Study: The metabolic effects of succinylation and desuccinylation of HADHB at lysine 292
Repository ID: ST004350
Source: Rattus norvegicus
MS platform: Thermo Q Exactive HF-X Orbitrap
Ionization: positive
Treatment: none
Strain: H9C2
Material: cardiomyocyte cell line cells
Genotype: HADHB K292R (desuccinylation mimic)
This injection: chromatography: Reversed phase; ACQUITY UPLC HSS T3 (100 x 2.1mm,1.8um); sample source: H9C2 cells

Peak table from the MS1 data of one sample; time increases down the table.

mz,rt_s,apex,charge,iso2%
128.0756,253,1.0e6,-,-
172.0396,253,1.0e6,-,-
216.1956,253,8.2e5,-,-
126.0332,253,5.9e5,-,-
149.0962,253,5.7e5,-,-
89.0602,253,3.0e6,-,-
192.1025,253,1.5e6,-,-
201.0890,253,1.2e6,-,-
121.0286,253,8.1e5,-,-
299.1491,253,6.1e5,-,-
881.6623,254,1.4e6,-,-
456.1275,254,1.4e6,-,-
96.9224,254,7.7e5,-,-
130.4923,254,7.2e5,-,-
198.0033,254,6.9e5,-,-
145.1224,254,6.7e5,-,-
265.1767,254,5.4e5,-,-
348.0693,254,5.3e5,-,-
251.0472,255,6.9e5,-,-
83.0862,255,6.9e5,-,-
129.0547,255,6.0e5,-,-
544.1440,256,2.5e6,-,-
290.1429,256,1.8e6,-,-
318.1708,256,8.8e5,-,-
400.2911,256,8.5e5,-,-
881.5483,256,4.4e6,-,-
278.9889,256,1.9e6,-,-
238.0903,256,1.5e6,-,-
304.1572,256,1.3e6,-,-
198.0170,256,6.3e5,-,-
172.1333,256,5.6e5,-,-
119.0495,257,1.1e6,-,-
537.1657,257,6.6e5,-,-
137.5297,257,6.0e5,-,-
206.1467,257,6.0e5,-,-
835.3184,258,3.1e6,-,-
792.4311,258,2.1e6,-,-
83.0552,258,9.6e5,-,-
835.1494,259,3.3e6,-,-
881.3266,259,2.2e6,-,-
